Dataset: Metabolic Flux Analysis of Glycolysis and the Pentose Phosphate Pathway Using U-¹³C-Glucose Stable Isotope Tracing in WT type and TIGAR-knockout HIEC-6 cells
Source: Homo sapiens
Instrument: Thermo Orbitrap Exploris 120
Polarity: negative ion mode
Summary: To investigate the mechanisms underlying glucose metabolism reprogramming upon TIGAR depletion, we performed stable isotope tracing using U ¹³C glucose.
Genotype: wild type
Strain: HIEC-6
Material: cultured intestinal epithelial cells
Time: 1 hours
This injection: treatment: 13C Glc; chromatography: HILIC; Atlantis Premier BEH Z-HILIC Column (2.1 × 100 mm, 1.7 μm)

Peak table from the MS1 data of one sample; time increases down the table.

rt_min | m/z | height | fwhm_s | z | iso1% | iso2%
3.50 | 234.8023 | 1.7e5 | 6 | - | - | -
3.50 | 148.8638 | 1.7e5 | 5 | - | - | -
3.50 | 134.8648 | 9.5e5 | 9 | - | - | -
3.50 | 132.8863 | 5.1e5 | 6 | - | - | -
3.50 | 134.8910 | 4.0e5 | 5 | - | - | -
3.50 | 84.0454 | 3.8e5 | 2 | - | - | -
3.50 | 240.0514 | 3.0e5 | 5 | - | - | -
3.50 | 131.0350 | 2.9e5 | 9 | - | - | -
3.50 | 230.8012 | 2.1e5 | 2 | - | - | -
3.50 | 114.9204 | 1.9e5 | 2 | - | - | -
3.50 | 129.8704 | 1.9e5 | 4 | - | - | -
3.50 | 130.0510 | 1.7e5 | 9 | - | - | -
3.50 | 97.9313 | 3.7e5 | 6 | - | - | -
3.50 | 199.0724 | 2.8e5 | 3 | - | - | -
3.50 | 318.0101 | 2.5e5 | 3 | - | - | -
3.50 | 320.0623 | 1.9e5 | 6 | - | - | -
3.50 | 265.0192 | 1.9e5 | 3 | - | - | -
3.50 | 100.0404 | 1.7e5 | 6 | - | - | -
3.51 | 203.0866 | 1.5e6 | 8 | - | - | -
3.51 | 201.0710 | 8.0e5 | 8 | - | - | -
3.51 | 227.9606 | 7.7e5 | 3 | - | - | -
3.51 | 325.0266 | 3.7e5 | 3 | - | - | -
3.51 | 96.9221 | 2.5e5 | 6 | - | - | -
3.51 | 84.9512 | 2.5e5 | 5 | - | - | -
3.51 | 82.0298 | 2.0e5 | 6 | - | - | -
3.51 | 78.9590 | 7.9e5 | 8 | - | - | -
3.51 | 220.0931 | 6.9e5 | 2 | - | - | -
3.51 | 120.0316 | 3.1e5 | 27 | - | - | -
3.51 | 318.9798 | 2.9e5 | 5 | - | - | -
3.51 | 321.0035 | 2.7e5 | 4 | - | - | -
3.51 | 209.9500 | 2.6e5 | 4 | - | - | -
3.51 | 258.9210 | 2.2e5 | 4 | - | - | -
3.51 | 218.8521 | 2.1e5 | 5 | - | - | -
3.52 | 194.9058 | 1.6e6 | 2 | - | - | -
3.52 | 94.9251 | 1.5e6 | 2 | - | - | -
3.52 | 217.0830 | 1.3e6 | 2 | - | - | -
3.52 | 98.0247 | 5.5e5 | 6 | - | - | -
3.52 | 289.0499 | 4.2e5 | 4 | - | - | -
3.52 | 80.9652 | 3.6e5 | 4 | - | - | -
3.52 | 145.0507 | 2.9e5 | 6 | - | - | -
3.52 | 282.0334 | 2.8e5 | 4 | - | - | -
3.52 | 126.0310 | 2.4e5 | 12 | - | - | -
3.52 | 129.8930 | 1.8e5 | 6 | - | - | -
3.52 | 283.0298 | 8.1e5 | 7 | - | - | -
3.52 | 319.0065 | 6.9e5 | 4 | - | - | -
3.52 | 170.8321 | 5.2e5 | 6 | - | - | -
3.52 | 142.0509 | 4.3e5 | 8 | - | - | -
3.52 | 278.9814 | 2.5e5 | 4 | - | - | -
3.52 | 197.9579 | 2.4e5 | 6 | - | - | -
3.52 | 232.9247 | 1.9e5 | 4 | - | - | -
3.53 | 170.8293 | 1.5e6 | 7 | - | - | -
3.53 | 146.0459 | 4.1e5 | 4 | - | - | -
3.53 | 373.1254 | 2.7e5 | 4 | - | - | -
3.53 | 112.9993 | 2.5e5 | 7 | - | - | -
3.53 | 116.0354 | 7.2e5 | 8 | - | - | -
3.53 | 155.8656 | 6.7e5 | 4 | - | - | -
3.53 | 238.9128 | 6.7e5 | 4 | - | - | -
3.53 | 70.9461 | 3.1e5 | 5 | - | - | -
3.53 | 172.8321 | 2.0e5 | 1 | - | - | -
3.53 | 316.7230 | 1.9e5 | 3 | - | - | -
3.54 | 276.9315 | 5.9e5 | 4 | - | - | -
3.54 | 183.0663 | 2.2e5 | 11 | - | - | -
3.54 | 132.0487 | 1.8e5 | 7 | - | - | -
3.54 | 242.7902 | 1.8e5 | 3 | - | - | -
3.54 | 179.8601 | 3.8e5 | 3 | - | - | -
3.54 | 164.0717 | 2.9e5 | 13 | - | - | -
3.54 | 316.8901 | 1.8e5 | 3 | - | - | -
3.54 | 114.9493 | 7.3e5 | 7 | - | - | -
3.54 | 198.9543 | 6.5e5 | 7 | - | - | -
3.54 | 177.8600 | 6.0e5 | 4 | - | - | -
3.54 | 74.0247 | 5.6e5 | 3 | - | - | -
3.54 | 174.8609 | 5.5e5 | 3 | - | - | -
3.54 | 116.0717 | 3.6e5 | 18 | - | - | -
3.54 | 170.8332 | 3.3e5 | 3 | - | - | -
3.54 | 195.9058 | 3.2e5 | 4 | - | - | -
3.54 | 237.9164 | 2.0e5 | 5 | - | - | -
3.54 | 184.8316 | 1.9e5 | 3 | - | - | -
3.54 | 115.9494 | 1.8e5 | 2 | - | - | -
3.55 | 138.8901 | 1.1e6 | 5 | - | - | -
3.55 | 180.8595 | 8.5e5 | 3 | - | - | -
3.55 | 159.9393 | 7.5e5 | 5 | - | - | -
3.55 | 630.4242 | 7.4e5 | 2 | - | - | -
3.55 | 178.8588 | 6.1e5 | 4 | - | - | -
3.55 | 182.8616 | 3.5e5 | 4 | - | - | -
3.55 | 628.4270 | 3.4e5 | 3 | - | - | -
3.55 | 176.8593 | 2.6e5 | 4 | - | - | -
3.55 | 155.9111 | 2.5e5 | 4 | - | - | -
3.55 | 854.2188 | 2.2e5 | 2 | - | - | -
3.55 | 552.4968 | 1.9e5 | 3 | - | - | -
3.55 | 239.9128 | 1.8e5 | 5 | - | - | -
3.55 | 815.2556 | 1.7e5 | 2 | - | - | -
3.55 | 776.2921 | 1.7e5 | 2 | - | - | -
3.55 | 184.8586 | 1.7e5 | 3 | - | - | -
3.55 | 130.0874 | 6.5e5 | 6 | - | - | -
3.55 | 554.4945 | 5.5e5 | 2 | - | - | -
3.55 | 214.8593 | 4.1e5 | 3 | - | - | -
3.55 | 818.2518 | 3.4e5 | 2 | - | - | -
3.55 | 182.8566 | 3.1e5 | 3 | - | - | -
3.55 | 478.5646 | 2.4e5 | 2 | - | - | -
3.55 | 852.2219 | 2.3e5 | 2 | - | - | -
